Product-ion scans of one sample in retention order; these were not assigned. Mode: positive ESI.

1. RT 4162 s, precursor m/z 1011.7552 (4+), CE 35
513.128 | 27.8 / 776.998 | 25.9 / 877.326 | 16.9 / 913.548 | 23.2 / 922.821 | 24.6 / 923.490 | 16.6 / 1089.081 | 47.1 / 1091.119 | 62.5 / 1091.808 | 28.5 / 1138.147 | 21.7 / 1140.504 | 31.7 / 1177.091 | 100.0 / 1177.885 | 30.7 / 1223.698 | 36.6 / 1226.409 | 51.6 / 1227.483 | 18.4 / 1228.115 | 23.6 / 1304.874 | 25.1

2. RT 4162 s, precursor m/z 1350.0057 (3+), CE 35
1018.003 | 13.1 / 1140.341 | 43.4 / 1207.327 | 22.1 / 1290.748 | 19.0 / 1309.293 | 18.3 / 1327.790 | 18.4 / 1334.130 | 15.2 / 1384.499 | 31.2 / 1385.765 | 16.6 / 1435.608 | 14.2 / 1575.951 | 17.4 / 1576.640 | 13.3 / 1624.912 | 19.1 / 1626.460 | 59.8 / 1633.769 | 20.7 / 1635.167 | 100.0 / 1758.335 | 34.0 / 1766.529 | 15.1

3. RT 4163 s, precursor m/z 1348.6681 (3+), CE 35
629.043 | 58.8 / 868.404 | 31.2 / 1139.368 | 69.2 / 1269.033 | 43.1 / 1327.051 | 40.9 / 1383.234 | 39.3 / 1384.145 | 37.9 / 1421.623 | 32.6 / 1457.869 | 33.5 / 1490.637 | 46.5 / 1491.470 | 43.6 / 1527.432 | 35.2 / 1575.462 | 65.3 / 1623.962 | 29.5 / 1624.875 | 100.0 / 1633.169 | 30.3 / 1633.837 | 88.2 / 1991.527 | 30.4

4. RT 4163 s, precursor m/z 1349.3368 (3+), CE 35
777.327 | 28.2 / 1083.846 | 20.1 / 1139.141 | 100.0 / 1140.131 | 31.1 / 1141.576 | 19.9 / 1227.812 | 24.8 / 1277.377 | 18.9 / 1384.043 | 66.7 / 1434.043 | 53.2 / 1476.214 | 17.3 / 1490.929 | 63.3 / 1590.674 | 17.4 / 1623.745 | 26.3 / 1625.069 | 96.1 / 1633.906 | 94.3 / 1634.629 | 61.1 / 1699.932 | 22.2 / 1765.401 | 23.8

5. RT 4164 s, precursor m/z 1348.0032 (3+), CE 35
947.048 | 33.3 / 1315.160 | 39.4 / 1632.974 | 42.1 / 1634.043 | 100.0

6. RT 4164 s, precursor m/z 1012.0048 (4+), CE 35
777.195 | 32.2 / 922.249 | 49.9 / 923.149 | 43.3 / 993.674 | 34.4 / 1089.115 | 25.8 / 1089.731 | 69.0 / 1090.963 | 91.3 / 1091.880 | 66.7 / 1138.927 | 66.2 / 1140.865 | 50.6 / 1141.865 | 46.8 / 1176.781 | 28.2 / 1177.801 | 100.0 / 1179.244 | 27.9 / 1227.034 | 73.3 / 1227.816 | 57.3 / 1277.550 | 30.6 / 1383.478 | 33.5

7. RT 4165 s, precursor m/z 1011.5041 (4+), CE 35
597.463 | 28.8 / 862.947 | 34.1 / 870.402 | 24.8 / 923.429 | 33.0 / 993.727 | 58.4 / 995.868 | 23.0 / 1089.324 | 21.3 / 1090.515 | 100.0 / 1091.762 | 28.9 / 1176.724 | 43.3 / 1178.104 | 21.7 / 1180.262 | 30.1 / 1226.005 | 31.7 / 1226.734 | 23.8 / 1227.644 | 39.4 / 1295.382 | 32.1 / 1382.937 | 49.1 / 1489.520 | 33.4

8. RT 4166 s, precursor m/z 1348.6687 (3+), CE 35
864.901 | 23.0 / 1092.875 | 18.2 / 1139.271 | 27.5 / 1227.449 | 60.7 / 1261.077 | 17.5 / 1275.860 | 18.3 / 1320.548 | 28.2 / 1383.717 | 83.5 / 1433.958 | 44.1 / 1490.141 | 62.4 / 1491.132 | 62.5 / 1526.883 | 34.8 / 1585.109 | 46.3 / 1625.251 | 70.8 / 1633.690 | 100.0 / 1634.317 | 58.1 / 1707.741 | 36.5 / 1987.055 | 19.2

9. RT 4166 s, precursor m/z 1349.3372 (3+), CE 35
593.091 | 10.4 / 777.205 | 8.8 / 1045.253 | 13.1 / 1138.336 | 10.8 / 1198.893 | 11.9 / 1277.408 | 20.5 / 1383.935 | 61.2 / 1384.687 | 12.8 / 1433.669 | 55.7 / 1435.537 | 8.7 / 1490.073 | 33.7 / 1490.747 | 74.5 / 1491.712 | 11.8 / 1500.398 | 9.1 / 1625.062 | 22.1 / 1626.165 | 16.3 / 1633.895 | 100.0 / 1634.819 | 43.1

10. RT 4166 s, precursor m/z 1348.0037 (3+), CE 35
545.467 | 34.8 / 960.614 | 9.7 / 969.058 | 18.6 / 1045.291 | 32.9 / 1093.096 | 100.0 / 1207.060 | 78.0 / 1261.606 | 47.7 / 1542.118 | 48.0

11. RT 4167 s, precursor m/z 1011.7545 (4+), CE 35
825.040 | 15.1 / 921.941 | 18.0 / 922.607 | 40.1 / 931.350 | 21.7 / 1056.291 | 15.9 / 1089.341 | 100.0 / 1090.609 | 72.8 / 1091.708 | 48.1 / 1138.454 | 31.1 / 1140.342 | 25.5 / 1141.396 | 29.3 / 1142.247 | 25.0 / 1177.405 | 92.8 / 1178.153 | 27.7 / 1198.172 | 24.4 / 1227.032 | 75.4 / 1277.774 | 17.6 / 1383.391 | 44.5

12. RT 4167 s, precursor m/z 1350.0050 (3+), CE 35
589.861 | 6.1 / 777.263 | 7.0 / 991.153 | 5.7 / 1084.665 | 9.0 / 1085.486 | 5.6 / 1093.203 | 4.3 / 1142.899 | 6.4 / 1175.870 | 6.6 / 1227.595 | 5.5 / 1260.111 | 7.5 / 1385.434 | 8.6 / 1434.573 | 24.3 / 1491.724 | 7.9 / 1492.742 | 9.5 / 1626.357 | 15.0 / 1634.988 | 13.3 / 1635.624 | 6.7 / 1767.041 | 100.0

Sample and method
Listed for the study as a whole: Petroselinum crispum, blank sample
Instrument: LTQ-FT (Thermo Fisher Scientific)
Sample: cultivar: Paramount; treatment: cultivation shelf grown, 15N labeled; organism: Petroselinum crispum; tissue: shoot
Dataset: LC-MS analysis of parsley
Accession: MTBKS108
